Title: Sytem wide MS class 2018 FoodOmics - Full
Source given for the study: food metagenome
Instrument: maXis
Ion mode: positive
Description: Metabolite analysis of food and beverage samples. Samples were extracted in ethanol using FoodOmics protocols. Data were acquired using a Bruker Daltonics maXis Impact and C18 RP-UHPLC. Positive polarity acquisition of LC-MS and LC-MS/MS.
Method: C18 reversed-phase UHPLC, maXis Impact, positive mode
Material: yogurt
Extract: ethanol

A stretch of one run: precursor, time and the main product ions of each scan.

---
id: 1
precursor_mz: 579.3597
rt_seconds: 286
mz_values: [70.0673, 84.0452, 86.0980, 110.0715, 130.0506, 138.0677, 147.0776, 148.0797, 183.1494, 200.1410, 211.1457, 223.1558, 233.1417, 243.1355, 251.1526, 260.1629, 279.1447, 324.2314, 337.1997, 347.1856, 348.1830, 365.1945, 366.1995, 374.2228, 392.2358, 393.2405, 393.7394, 421.2823, 450.2866, 461.2858, 470.3000, 478.2801, 479.2849, 490.2818, 534.3684, 575.3303]
intensity_values: [6, 5, 12, 26, 41, 5, 65, 4, 21, 7, 35, 10, 5, 4, 21, 27, 8, 7, 5, 25, 9, 100, 18, 6, 7, 10, 6, 5, 7, 6, 6, 60, 16, 4, 4, 9]

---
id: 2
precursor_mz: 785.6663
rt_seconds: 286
mz_values: [110.0717, 120.0787, 130.0516, 155.1177, 171.0816, 183.1502, 189.0888, 195.1137, 199.1086, 200.1414, 211.1465, 217.0828, 217.1200, 218.1251, 219.1340, 226.1577, 227.1028, 235.1177, 266.1270, 296.1638, 308.1980, 314.1743, 315.1793, 324.2319, 326.1728, 326.2110, 342.1827, 363.1719, 365.1985, 405.1971, 410.2063, 510.2693, 565.3042, 583.3298, 631.2969, 743.3757]
intensity_values: [15, 9, 7, 6, 9, 14, 21, 6, 9, 9, 13, 31, 60, 8, 11, 6, 12, 6, 12, 9, 6, 100, 16, 8, 13, 7, 6, 11, 6, 7, 9, 10, 9, 11, 7, 7]

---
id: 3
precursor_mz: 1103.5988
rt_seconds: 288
mz_values: [211.1462, 231.1725, 289.1211, 342.1483, 370.1444, 372.1577, 382.1428, 400.1540, 441.3116, 499.1863, 511.1885, 529.1967, 530.2007, 725.3209, 730.9603, 731.4636, 879.9718, 880.4736, 936.5141, 937.0145, 941.0436, 941.5433, 980.0486, 980.5497, 981.0493, 981.5511, 986.0492, 986.5480, 995.0535, 995.5544, 996.0573, 996.5599, 997.0643, 1094.5947, 1095.0939, 1103.5985]
intensity_values: [11, 15, 11, 12, 20, 16, 18, 29, 37, 34, 20, 55, 17, 12, 17, 13, 13, 13, 13, 12, 17, 15, 32, 38, 24, 11, 11, 15, 86, 100, 68, 28, 12, 12, 11, 19]

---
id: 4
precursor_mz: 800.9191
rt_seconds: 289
mz_values: [70.0684, 86.0972, 110.0711, 159.0906, 183.1481, 197.1264, 211.1464, 217.1189, 218.1251, 235.1215, 245.1152, 263.1425, 295.1309, 308.1954, 313.1450, 314.1736, 315.1765, 323.1323, 324.2297, 339.2088, 342.1848, 363.1754, 393.6767, 409.2493, 417.6868, 422.1563, 427.2775, 450.7196, 465.2234, 474.2302, 570.3031, 583.3303, 618.3167, 618.8199, 638.3568, 742.3785]
intensity_values: [14, 16, 28, 8, 13, 12, 18, 50, 8, 8, 19, 10, 13, 11, 13, 100, 23, 8, 13, 10, 9, 9, 13, 8, 13, 10, 9, 11, 11, 9, 9, 12, 16, 9, 8, 8]

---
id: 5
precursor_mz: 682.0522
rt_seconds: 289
mz_values: [70.0673, 86.0980, 118.0877, 136.0775, 169.1350, 183.1505, 197.1304, 211.1465, 231.1730, 244.0990, 259.1104, 276.1013, 280.1207, 289.1218, 292.1326, 298.1312, 307.1320, 342.1488, 370.1433, 372.1600, 382.1440, 390.1703, 400.1548, 418.1658, 499.1884, 500.1908, 501.2026, 511.1874, 529.1996, 530.2002, 547.2096]
intensity_values: [17, 58, 16, 26, 26, 38, 20, 27, 100, 17, 36, 31, 47, 37, 24, 17, 32, 43, 59, 39, 29, 18, 54, 31, 68, 21, 16, 30, 75, 21, 30]

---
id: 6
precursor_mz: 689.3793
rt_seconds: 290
mz_values: [70.0670, 86.0982, 107.0516, 136.0772, 169.1351, 183.1512, 197.1314, 211.1457, 214.0894, 231.1742, 259.1106, 276.1022, 280.1209, 289.1215, 307.1333, 342.1471, 370.1435, 372.1598, 382.1453, 400.1562, 418.1656, 499.1882, 511.1880, 529.2003, 547.2116, 661.0321, 661.3636, 661.6979, 662.0334, 671.0333, 671.3664, 671.7014, 672.0369, 677.0386, 677.3738, 677.7059]
intensity_values: [30, 46, 35, 67, 32, 43, 29, 24, 20, 74, 54, 28, 63, 45, 41, 50, 59, 40, 28, 31, 22, 50, 23, 39, 23, 69, 100, 64, 29, 31, 55, 35, 21, 55, 48, 34]

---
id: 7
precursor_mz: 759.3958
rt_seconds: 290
mz_values: [70.0679, 120.0805, 166.0882, 187.1113, 199.1095, 217.1350, 227.1051, 228.1093, 229.1185, 245.1315, 265.1583, 266.1598, 298.1804, 314.1749, 326.1745, 327.1773, 374.1984, 471.2310, 472.2293, 473.2450, 491.2568, 492.2580, 514.2752, 618.3128, 676.3521, 694.3621, 712.3708, 729.3795, 735.3860, 736.3832, 747.3905, 748.3923, 755.4222]
intensity_values: [6, 10, 16, 6, 38, 10, 100, 12, 6, 12, 29, 8, 16, 5, 52, 9, 5, 12, 5, 9, 64, 22, 5, 5, 5, 7, 9, 6, 9, 6, 18, 8, 6]

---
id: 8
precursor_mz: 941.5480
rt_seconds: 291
mz_values: [136.0772, 169.1349, 181.0998, 183.1512, 197.1310, 211.1467, 231.1728, 258.1117, 264.1375, 275.1062, 292.1328, 293.1361, 310.2156, 324.2316, 421.1771, 422.1806, 441.3130, 559.3365, 615.8776, 616.3803, 617.3000, 672.4215, 730.3862, 730.9621, 731.3895, 731.4630, 731.9656, 787.4084, 795.4844, 825.9631, 826.4651, 826.9666, 882.5061, 883.0074, 883.5096, 941.5482]
intensity_values: [45, 12, 26, 8, 12, 13, 15, 10, 8, 12, 72, 12, 9, 8, 59, 13, 24, 7, 12, 9, 12, 8, 20, 20, 8, 17, 8, 8, 7, 16, 17, 9, 14, 14, 9, 100]

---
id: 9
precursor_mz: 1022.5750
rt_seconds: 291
mz_values: [211.1467, 231.1737, 276.1018, 280.1212, 342.1496, 370.1445, 372.1600, 382.1445, 400.1554, 418.1653, 441.3130, 499.1877, 500.1912, 511.1885, 529.1992, 530.2018, 547.2099, 725.3202, 730.9614, 731.4628, 879.9752, 880.4778, 936.5163, 980.0512, 980.5529, 981.0539, 986.5497, 987.0558, 995.0576, 995.5583, 996.0593, 996.5636, 1013.0684, 1013.5693, 1014.0703, 1022.5743]
intensity_values: [15, 23, 15, 18, 18, 38, 18, 22, 39, 21, 48, 58, 15, 31, 79, 23, 26, 15, 24, 22, 18, 16, 15, 34, 37, 29, 18, 14, 89, 100, 70, 28, 27, 31, 20, 36]

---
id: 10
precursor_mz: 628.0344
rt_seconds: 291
mz_values: [70.0673, 86.0978, 118.0887, 136.0772, 137.0797, 169.1354, 181.0994, 182.1021, 183.1514, 197.1305, 209.0948, 211.1468, 230.1172, 231.1732, 232.1755, 241.0848, 258.0809, 258.1117, 264.1360, 275.1060, 280.1693, 292.1324, 293.1357, 310.2165, 367.2392, 393.2330, 404.1503, 421.1772, 422.1815, 496.8089, 510.8092, 511.3096, 518.2314, 559.3361, 598.8323, 617.3004]
intensity_values: [10, 25, 6, 100, 10, 22, 47, 5, 14, 20, 5, 7, 5, 30, 5, 5, 6, 13, 10, 18, 5, 74, 12, 7, 5, 5, 6, 36, 9, 5, 8, 6, 6, 5, 5, 8]

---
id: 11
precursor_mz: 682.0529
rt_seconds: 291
mz_values: [70.0668, 86.0983, 118.0880, 136.0775, 169.1350, 183.1515, 197.1288, 211.1457, 231.1734, 244.0994, 259.1112, 276.1026, 280.1221, 289.1213, 292.1329, 298.1320, 307.1319, 342.1492, 370.1443, 372.1584, 382.1438, 390.1729, 400.1543, 418.1659, 499.1880, 500.1910, 510.8059, 511.1879, 529.2008, 530.2006, 547.2080, 654.3807]
intensity_values: [29, 79, 17, 29, 37, 44, 26, 38, 100, 17, 39, 39, 53, 38, 20, 20, 27, 46, 70, 42, 45, 18, 48, 34, 67, 18, 21, 43, 75, 18, 36, 23]

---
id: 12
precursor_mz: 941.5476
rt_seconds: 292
mz_values: [136.0772, 169.1356, 181.0994, 183.1512, 197.1308, 211.1463, 231.1736, 258.1120, 264.1378, 275.1059, 292.1327, 293.1358, 310.2178, 324.2322, 326.1754, 341.1855, 421.1772, 422.1796, 441.3119, 615.8790, 616.3812, 617.2997, 672.4204, 730.3841, 730.9617, 731.4618, 731.9636, 787.4070, 795.9847, 825.9630, 826.4639, 826.9651, 882.5074, 883.0073, 883.5093, 941.5469]
intensity_values: [60, 18, 36, 11, 17, 17, 18, 13, 11, 16, 100, 13, 11, 10, 9, 12, 70, 16, 28, 13, 10, 15, 9, 20, 18, 15, 9, 9, 9, 15, 16, 9, 13, 14, 10, 81]

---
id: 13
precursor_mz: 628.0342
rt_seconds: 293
mz_values: [70.0672, 86.0981, 118.0872, 136.0770, 137.0802, 147.0465, 155.0823, 169.1352, 181.0989, 182.1016, 183.1502, 197.1307, 202.0907, 211.1463, 227.1048, 230.1169, 231.1733, 232.1749, 258.0797, 258.1118, 264.1358, 275.1061, 292.1319, 293.1366, 310.2146, 326.1743, 404.1521, 410.2588, 421.1773, 422.1811, 510.8078, 559.3369, 617.3027]
intensity_values: [11, 26, 8, 100, 11, 5, 5, 28, 46, 6, 13, 18, 5, 10, 5, 5, 27, 5, 6, 16, 8, 20, 71, 10, 6, 6, 6, 5, 34, 5, 7, 5, 8]

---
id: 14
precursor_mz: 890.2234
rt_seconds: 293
mz_values: [110.0729, 120.0817, 147.0777, 199.1100, 227.1046, 230.1154, 244.1319, 245.1331, 249.1317, 278.1539, 296.1655, 296.1998, 298.1800, 326.1749, 331.1645, 341.1862, 342.1888, 395.2365, 395.2645, 455.2699, 473.2216, 475.2284, 476.2333, 488.2579, 491.2325, 526.2739, 527.2814, 583.3312, 584.3364, 586.2997, 608.3475, 626.3597, 707.4158, 708.4129, 725.4272, 726.4305]
intensity_values: [4, 10, 6, 5, 13, 9, 43, 8, 5, 6, 5, 8, 4, 13, 7, 100, 23, 10, 7, 5, 5, 19, 5, 5, 4, 7, 5, 18, 7, 4, 4, 9, 9, 4, 22, 7]

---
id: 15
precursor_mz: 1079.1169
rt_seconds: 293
mz_values: [230.1414, 231.1728, 258.1124, 327.1753, 355.1689, 357.1855, 367.1701, 385.1813, 403.1913, 441.3127, 442.3157, 483.2283, 495.2301, 513.2394, 612.2742, 613.2762, 624.2715, 642.2847, 643.2900, 730.9614, 731.4626, 838.4088, 936.5176, 937.0183, 1036.5969, 1037.0952, 1037.5969, 1043.0935, 1051.6003, 1052.1012, 1052.6023, 1053.1056, 1069.6115, 1070.1113, 1070.6154, 1079.1185]
intensity_values: [28, 26, 18, 30, 36, 52, 40, 59, 18, 68, 18, 35, 21, 46, 60, 24, 30, 88, 33, 25, 22, 20, 20, 20, 32, 39, 24, 22, 93, 100, 75, 35, 22, 33, 21, 33]

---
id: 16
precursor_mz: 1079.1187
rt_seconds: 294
mz_values: [196.1360, 211.1469, 230.1422, 231.1735, 258.1116, 327.1754, 355.1692, 357.1851, 367.1703, 375.1972, 385.1815, 403.1920, 441.3134, 442.3179, 483.2314, 495.2296, 513.2415, 612.2746, 613.2797, 624.2767, 642.2859, 643.2890, 730.9601, 731.4619, 936.5211, 1036.5972, 1037.0967, 1037.6022, 1043.0934, 1051.5997, 1052.1008, 1052.6041, 1053.1062, 1069.6094, 1070.1152, 1079.1202]
intensity_values: [24, 23, 29, 29, 22, 38, 42, 64, 54, 29, 74, 22, 81, 22, 43, 30, 72, 66, 24, 29, 100, 38, 25, 22, 23, 30, 33, 25, 24, 87, 93, 63, 36, 27, 31, 30]

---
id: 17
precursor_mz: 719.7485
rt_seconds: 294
mz_values: [70.0670, 86.0981, 169.1353, 183.1514, 194.1189, 196.1361, 197.1324, 211.1469, 212.1317, 230.1414, 231.1734, 258.1106, 327.1733, 339.1757, 355.1696, 357.1852, 367.1711, 368.1714, 375.1975, 385.1821, 403.1925, 483.2318, 484.2314, 495.2319, 513.2399, 514.2444, 612.2745, 624.2761, 625.2770, 642.2839, 643.2878, 654.3798, 660.2957, 683.4077, 711.4036, 712.4063]
intensity_values: [22, 68, 32, 43, 24, 28, 19, 33, 19, 44, 100, 28, 64, 27, 47, 86, 83, 15, 40, 75, 26, 38, 19, 29, 46, 16, 46, 30, 16, 61, 26, 27, 16, 21, 41, 18]

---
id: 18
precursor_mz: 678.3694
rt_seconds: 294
mz_values: [70.0672, 120.0823, 166.0888, 199.1100, 201.1254, 217.1356, 227.1050, 228.1099, 245.1313, 259.1570, 265.1575, 287.1557, 298.1800, 311.1831, 326.1755, 327.1779, 341.1874, 359.7106, 360.2131, 365.1985, 423.2582, 434.2248, 451.2530, 471.2313, 481.7735, 491.2557, 492.2585, 522.3246, 533.2941, 550.3194, 551.3247, 593.3657, 594.3674, 621.3585, 622.3631, 623.3647]
intensity_values: [12, 19, 17, 44, 5, 11, 100, 11, 11, 7, 21, 6, 8, 10, 30, 5, 6, 13, 8, 5, 5, 6, 7, 5, 5, 28, 7, 13, 5, 16, 7, 18, 5, 68, 22, 5]

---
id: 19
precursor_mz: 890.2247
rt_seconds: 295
mz_values: [110.0727, 120.0822, 147.0777, 195.1149, 227.1053, 230.1143, 244.1326, 245.1187, 251.1540, 278.1534, 296.1632, 296.1999, 326.1742, 331.1661, 340.1658, 341.1865, 342.1889, 367.2398, 395.2368, 427.2809, 443.2126, 455.2733, 473.2194, 475.2282, 488.2561, 491.2319, 526.2768, 527.2645, 583.3322, 584.3332, 586.3073, 638.3588, 725.4291, 726.4309, 761.3938, 827.4395]
intensity_values: [4, 10, 8, 5, 9, 4, 40, 22, 4, 4, 6, 7, 9, 4, 5, 100, 24, 5, 6, 3, 4, 6, 4, 10, 4, 4, 6, 4, 20, 7, 4, 4, 8, 3, 3, 5]

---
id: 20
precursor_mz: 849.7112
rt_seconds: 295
mz_values: [110.0730, 120.0823, 147.0784, 183.1494, 195.1146, 200.1420, 211.1477, 217.1372, 223.1568, 244.1329, 245.1347, 251.1540, 278.1553, 296.1639, 340.1677, 341.1860, 342.1884, 343.1911, 347.1845, 348.1873, 365.1989, 366.1996, 367.2393, 377.2231, 392.2357, 395.2306, 450.2893, 478.2824, 479.2852, 488.2579, 526.2779, 673.3482, 674.3489, 688.4246, 794.7709, 795.1068]
intensity_values: [6, 12, 7, 3, 5, 4, 4, 2, 4, 45, 10, 9, 8, 8, 2, 100, 18, 2, 8, 3, 37, 9, 6, 4, 2, 9, 3, 21, 7, 4, 8, 4, 3, 3, 3, 3]

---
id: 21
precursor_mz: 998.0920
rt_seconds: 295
mz_values: [101.0729, 136.0777, 169.1364, 197.1310, 211.1462, 230.1163, 231.1742, 244.1330, 249.1632, 258.1121, 277.1585, 292.1327, 310.2164, 324.2318, 341.1867, 405.2196, 406.2233, 421.1781, 441.3134, 442.3155, 506.2686, 534.2636, 535.2661, 615.8781, 730.3874, 730.9626, 731.4628, 843.4738, 844.4753, 882.5104, 883.0096, 883.5096, 939.0490, 939.5528, 940.0519, 998.0920]
intensity_values: [14, 16, 10, 8, 13, 11, 12, 9, 27, 38, 22, 14, 10, 11, 25, 60, 14, 11, 33, 7, 9, 61, 18, 8, 14, 19, 13, 17, 10, 17, 16, 10, 13, 12, 8, 100]

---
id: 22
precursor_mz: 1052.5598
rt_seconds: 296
mz_values: [120.0822, 199.1111, 217.1364, 219.1515, 227.1047, 245.1298, 247.1481, 265.1580, 296.1665, 316.1702, 318.1866, 326.1757, 327.1765, 415.2409, 471.2315, 473.2461, 491.2571, 492.2601, 493.2624, 534.3149, 542.2721, 562.3093, 563.3155, 570.2999, 571.3069, 638.3303, 641.3346, 735.3810, 736.3846, 737.3846, 788.4061, 806.4199, 807.4200, 887.4784, 888.4782, 1052.5581]
intensity_values: [8, 6, 16, 6, 33, 16, 8, 5, 5, 10, 11, 39, 7, 9, 19, 9, 100, 28, 5, 9, 5, 17, 6, 22, 8, 8, 8, 89, 39, 10, 9, 22, 13, 16, 9, 57]

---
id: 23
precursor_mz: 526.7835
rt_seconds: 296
mz_values: [70.0678, 72.0828, 103.0566, 120.0824, 121.0859, 141.1046, 166.0887, 167.0907, 169.0997, 199.1102, 217.1362, 218.1383, 219.1517, 220.1560, 227.1053, 228.1096, 245.1311, 246.1350, 247.1486, 265.1584, 296.1623, 298.1505, 298.1788, 300.1750, 316.1696, 318.1838, 326.1756, 342.1847, 349.2004, 374.1772, 415.2396, 443.2397, 471.2275, 472.2321, 473.2488, 491.2676]
intensity_values: [7, 4, 4, 100, 10, 7, 23, 5, 19, 24, 38, 6, 36, 7, 44, 7, 37, 4, 22, 6, 5, 4, 4, 5, 11, 8, 11, 4, 5, 7, 6, 3, 12, 5, 4, 4]

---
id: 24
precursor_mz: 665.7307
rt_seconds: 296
mz_values: [70.0675, 86.0983, 101.0728, 118.0887, 136.0776, 169.1360, 181.1023, 183.1501, 197.1308, 211.1472, 230.1168, 231.1734, 232.1759, 240.1006, 241.0862, 249.1632, 250.1674, 258.1118, 259.1171, 277.1575, 292.1335, 310.2161, 338.1384, 355.1672, 405.2188, 406.2219, 409.2181, 421.1802, 449.1726, 510.8098, 511.3108, 534.2629, 535.2693, 559.3357, 654.3818, 655.3774]
intensity_values: [20, 57, 28, 15, 100, 38, 13, 24, 25, 11, 30, 67, 9, 14, 12, 85, 16, 56, 10, 46, 35, 12, 11, 12, 64, 13, 9, 23, 10, 15, 8, 43, 13, 11, 13, 9]

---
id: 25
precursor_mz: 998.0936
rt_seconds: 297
mz_values: [101.0725, 136.0779, 169.1357, 183.1518, 197.1315, 211.1462, 230.1180, 231.1011, 231.1737, 244.1321, 249.1635, 258.1120, 277.1592, 292.1345, 310.2178, 314.1765, 324.2325, 341.1865, 342.1884, 405.2191, 406.2213, 421.1776, 441.3140, 506.2679, 534.2645, 535.2648, 615.8856, 730.3856, 730.9631, 731.4652, 843.4755, 882.5069, 883.0098, 939.0478, 939.5532, 998.0933]
intensity_values: [22, 33, 14, 18, 15, 23, 14, 15, 20, 17, 39, 61, 29, 27, 14, 39, 12, 60, 13, 76, 21, 19, 37, 13, 75, 19, 13, 16, 18, 20, 25, 20, 18, 10, 16, 100]

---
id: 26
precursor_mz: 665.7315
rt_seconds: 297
mz_values: [70.0675, 84.0452, 86.0982, 101.0723, 118.0882, 136.0780, 137.0780, 169.1350, 181.1002, 183.1517, 197.1308, 211.1470, 227.1034, 230.1171, 231.1727, 232.1758, 249.1644, 250.1666, 258.1127, 277.1592, 292.1339, 310.2173, 338.1418, 342.2134, 405.2200, 406.2223, 409.2194, 421.1790, 437.2140, 449.1720, 496.8118, 510.8087, 534.2652, 535.2661, 639.3625, 654.3777]
intensity_values: [22, 9, 56, 31, 17, 100, 11, 41, 9, 35, 34, 15, 8, 29, 61, 14, 72, 9, 40, 46, 27, 9, 10, 10, 66, 11, 8, 20, 10, 9, 9, 11, 29, 10, 9, 9]

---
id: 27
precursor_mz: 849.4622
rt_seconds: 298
mz_values: [70.0683, 110.0728, 120.0833, 126.0564, 147.0789, 183.1503, 195.1159, 200.1410, 211.1476, 235.1217, 244.1324, 245.1332, 251.1534, 278.1537, 296.1654, 324.1631, 340.1650, 341.1871, 342.1906, 343.1922, 347.1876, 351.2092, 363.1828, 365.1985, 366.2023, 367.2413, 377.2256, 395.2333, 478.2840, 479.2869, 488.2606, 526.2767, 583.3317, 673.3500, 688.4261, 794.7751]
intensity_values: [4, 9, 12, 3, 8, 5, 5, 4, 5, 3, 49, 9, 8, 7, 8, 3, 3, 100, 16, 4, 6, 3, 3, 34, 7, 5, 3, 8, 21, 6, 5, 7, 3, 4, 4, 3]

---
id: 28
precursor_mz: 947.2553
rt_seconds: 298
mz_values: [120.0818, 147.0770, 195.1150, 197.1307, 211.1481, 216.1013, 216.1236, 217.1337, 226.1171, 227.1055, 244.1327, 245.1178, 278.1546, 296.1618, 296.2042, 308.2021, 313.1592, 314.1764, 324.1639, 340.1650, 341.1870, 342.1881, 343.1912, 367.2406, 377.2208, 395.2331, 455.2734, 488.2544, 526.2733, 537.3082, 583.3313, 584.3331, 638.3599, 673.3483, 701.3464, 827.4374]
intensity_values: [9, 7, 5, 5, 4, 4, 4, 5, 3, 5, 36, 25, 6, 5, 4, 6, 3, 16, 4, 6, 100, 24, 5, 6, 3, 8, 6, 4, 9, 4, 17, 6, 6, 5, 3, 4]

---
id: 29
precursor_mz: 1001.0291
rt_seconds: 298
mz_values: [101.0727, 120.0824, 136.0787, 169.1352, 183.1535, 203.1053, 211.1471, 230.1155, 231.1025, 244.1343, 245.1203, 249.1625, 258.1114, 277.1603, 292.1344, 314.1765, 341.1868, 342.1900, 367.2414, 395.2362, 405.2200, 406.2202, 421.1795, 441.3137, 488.2562, 534.2643, 535.2696, 583.3313, 730.3894, 730.9648, 843.4717, 939.0514, 997.5923, 998.0956, 998.5936, 999.0984]
intensity_values: [12, 9, 12, 9, 8, 10, 11, 10, 8, 27, 8, 21, 25, 11, 13, 41, 100, 19, 9, 11, 35, 9, 9, 17, 9, 29, 14, 10, 9, 10, 14, 9, 37, 47, 31, 13]

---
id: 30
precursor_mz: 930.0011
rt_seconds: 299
mz_values: [110.0739, 120.0817, 183.1517, 195.1156, 201.1237, 211.1468, 215.1414, 217.1218, 244.1324, 245.1319, 251.1445, 279.1381, 281.1530, 299.1649, 309.1501, 314.1765, 315.1788, 317.1762, 326.1792, 327.1608, 339.2098, 341.1878, 342.1892, 363.1844, 380.1888, 392.1945, 410.1978, 573.3301, 583.3343, 908.7399, 908.9897, 909.2442, 909.4916, 916.2465, 916.4902, 916.7430]
intensity_values: [11, 8, 9, 6, 6, 9, 6, 37, 21, 6, 18, 11, 12, 12, 14, 100, 21, 7, 6, 6, 6, 42, 10, 8, 10, 6, 12, 6, 9, 9, 9, 6, 8, 7, 8, 6]

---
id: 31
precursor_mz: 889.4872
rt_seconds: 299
mz_values: [70.0669, 86.0979, 101.0727, 110.0735, 120.0831, 147.0800, 173.1311, 174.1337, 183.1518, 187.1479, 188.1506, 195.1150, 201.1266, 211.1480, 215.1414, 217.1221, 235.1214, 244.1329, 245.1344, 251.1546, 278.1545, 284.1653, 296.1636, 302.1768, 314.1766, 315.1806, 341.1868, 342.1903, 363.1845, 367.2415, 395.2336, 397.2523, 431.2172, 526.2766, 573.3207, 673.3481]
intensity_values: [5, 6, 5, 13, 9, 5, 66, 5, 8, 21, 4, 5, 30, 8, 9, 30, 7, 27, 8, 9, 4, 14, 8, 19, 100, 18, 80, 16, 7, 5, 5, 9, 5, 5, 5, 5]

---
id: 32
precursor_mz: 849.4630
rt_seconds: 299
mz_values: [110.0717, 120.0821, 136.0781, 147.0782, 183.1505, 195.1158, 200.1427, 211.1451, 223.1592, 226.1214, 227.1092, 244.1331, 245.1361, 251.1551, 278.1554, 296.1617, 296.1986, 341.1873, 342.1905, 343.1924, 347.1886, 365.2003, 366.2063, 367.2406, 377.2263, 393.2407, 395.2337, 450.2847, 478.2849, 479.2890, 488.2605, 526.2723, 673.3459, 688.4264, 794.4309, 794.7692]
intensity_values: [10, 10, 4, 5, 3, 4, 3, 4, 3, 6, 3, 52, 8, 5, 5, 6, 4, 100, 25, 3, 9, 34, 7, 7, 3, 4, 8, 6, 18, 7, 5, 7, 3, 4, 4, 4]

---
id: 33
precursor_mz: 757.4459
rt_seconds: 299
mz_values: [86.0983, 136.0768, 169.1373, 183.1521, 194.1192, 197.1317, 211.1465, 212.1317, 230.1428, 231.1740, 248.1534, 258.1128, 277.1946, 289.1950, 292.1334, 305.1899, 307.2072, 308.2080, 317.1918, 325.2190, 335.2013, 336.2058, 343.2290, 353.2159, 376.2176, 421.1784, 441.3129, 468.2567, 498.2678, 596.3199, 626.3307, 711.4047, 725.3651, 726.3680, 737.3632, 755.3732]
intensity_values: [52, 17, 20, 39, 16, 15, 25, 17, 50, 100, 25, 19, 48, 15, 17, 34, 67, 17, 55, 35, 69, 15, 16, 22, 16, 22, 18, 25, 29, 22, 25, 27, 36, 22, 21, 44]

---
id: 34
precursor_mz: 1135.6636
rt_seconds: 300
mz_values: [230.1419, 248.1539, 277.1935, 292.1329, 305.1902, 307.2058, 317.1912, 325.2187, 335.2018, 341.1883, 353.2113, 421.1798, 441.3141, 468.2558, 498.2696, 596.3185, 608.3190, 626.3275, 725.3605, 726.3658, 737.3623, 738.3677, 755.3754, 756.3767, 898.5699, 1093.1416, 1093.6431, 1094.6776, 1108.1467, 1108.6489, 1109.1486, 1109.6499, 1126.1599, 1126.6542, 1127.1632, 1135.6637]
intensity_values: [51, 23, 35, 23, 43, 75, 66, 26, 88, 32, 30, 31, 77, 24, 52, 35, 31, 46, 62, 28, 36, 25, 100, 49, 26, 25, 30, 25, 77, 78, 69, 37, 38, 45, 35, 48]

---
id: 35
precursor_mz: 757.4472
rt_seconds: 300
mz_values: [70.0676, 86.0986, 136.0777, 169.1356, 183.1512, 194.1208, 197.1314, 211.1479, 212.1330, 230.1434, 231.1734, 248.1553, 258.1142, 277.1938, 292.1349, 305.1917, 307.2071, 317.1917, 325.2190, 335.2018, 343.2271, 353.2138, 404.7332, 421.1784, 453.7369, 468.2595, 498.2717, 596.3219, 608.3217, 626.3306, 654.3846, 683.4089, 711.4103, 725.3641, 737.3590, 755.3752]
intensity_values: [28, 56, 28, 33, 39, 24, 18, 32, 23, 58, 100, 30, 17, 47, 26, 52, 68, 67, 32, 81, 20, 29, 15, 24, 17, 32, 31, 24, 21, 19, 17, 17, 25, 32, 22, 42]

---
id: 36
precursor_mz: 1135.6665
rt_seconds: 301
mz_values: [211.1483, 230.1431, 231.1738, 277.1953, 292.1383, 305.1916, 307.2072, 317.1919, 318.1940, 325.2179, 335.2021, 341.1880, 353.2128, 371.2251, 421.1800, 441.3143, 442.3132, 468.2579, 498.2677, 596.3201, 626.3302, 725.3655, 737.3638, 738.3666, 755.3752, 756.3798, 898.5708, 1094.6796, 1108.1510, 1108.6479, 1109.1550, 1109.6509, 1126.1632, 1126.6626, 1127.1643, 1135.6609]
intensity_values: [22, 39, 31, 29, 25, 47, 82, 54, 30, 27, 97, 44, 42, 25, 33, 96, 24, 21, 47, 27, 48, 51, 46, 23, 100, 33, 23, 25, 51, 79, 43, 31, 30, 28, 23, 28]

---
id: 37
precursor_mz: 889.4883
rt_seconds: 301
mz_values: [86.0977, 120.0832, 147.0772, 173.1318, 174.1347, 183.1516, 187.1489, 195.1168, 197.1309, 201.1266, 202.1295, 215.1423, 217.1234, 235.1207, 244.1325, 245.1356, 251.1557, 263.1432, 278.1541, 279.1436, 284.1655, 296.1638, 302.1748, 309.1497, 314.1766, 315.1789, 326.1753, 341.1878, 342.1933, 360.1982, 363.1843, 397.2494, 408.2180, 488.2620, 573.3263, 638.3650]
intensity_values: [5, 13, 5, 59, 9, 6, 15, 6, 8, 31, 5, 9, 18, 6, 31, 11, 8, 8, 6, 6, 15, 7, 17, 5, 100, 13, 5, 57, 12, 13, 9, 5, 6, 5, 7, 5]

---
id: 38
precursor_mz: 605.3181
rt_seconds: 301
mz_values: [86.0983, 101.0722, 120.0827, 121.0861, 132.1034, 183.1524, 211.1488, 228.1749, 233.1682, 245.1902, 254.1216, 278.1338, 297.0984, 325.0919, 326.0971, 327.1060, 337.0919, 339.2080, 340.2153, 345.1192, 355.0998, 356.1601, 356.6595, 363.1327, 365.6689, 373.1144, 391.1269, 391.6809, 410.2469, 411.2511, 422.1450, 434.1456, 452.1519, 535.2307, 557.3187, 565.2442]
intensity_values: [28, 11, 100, 13, 12, 24, 19, 13, 14, 29, 9, 15, 12, 28, 7, 28, 21, 80, 12, 21, 38, 19, 8, 9, 7, 14, 9, 8, 58, 9, 10, 7, 10, 12, 12, 17]

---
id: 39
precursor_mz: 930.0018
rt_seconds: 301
mz_values: [101.0727, 110.0739, 120.0827, 136.0805, 147.0773, 183.1489, 187.1492, 195.1164, 197.1313, 201.1226, 215.1425, 217.1211, 227.1106, 244.1360, 245.1326, 251.1462, 263.1437, 281.1503, 299.1640, 309.1497, 314.1767, 315.1804, 317.1734, 341.1894, 342.1864, 363.1841, 365.1991, 395.2372, 410.2042, 453.2557, 458.1935, 478.2882, 583.3333, 638.3557, 908.9847, 916.4923]
intensity_values: [13, 17, 18, 8, 10, 11, 10, 10, 11, 9, 8, 21, 8, 28, 10, 20, 12, 11, 17, 12, 100, 19, 8, 82, 17, 11, 10, 10, 11, 11, 9, 11, 12, 13, 11, 12]

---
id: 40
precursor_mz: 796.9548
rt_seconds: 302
mz_values: [86.0990, 101.0738, 110.0732, 159.0961, 183.1524, 188.0743, 198.0912, 205.1019, 211.1487, 216.1021, 242.1534, 251.1558, 292.1355, 293.1381, 324.2352, 336.1649, 402.1860, 403.1756, 420.1962, 443.2139, 447.2581, 452.2984, 456.2633, 473.2223, 489.2963, 491.2353, 503.8000, 556.2991, 586.3137, 587.3121, 604.3221, 743.4260, 744.4274, 766.4412, 769.9399, 770.4378]
intensity_values: [13, 13, 16, 23, 18, 46, 13, 60, 31, 17, 21, 11, 100, 17, 15, 14, 29, 13, 32, 12, 16, 20, 11, 28, 11, 18, 11, 15, 34, 12, 23, 31, 13, 12, 12, 14]
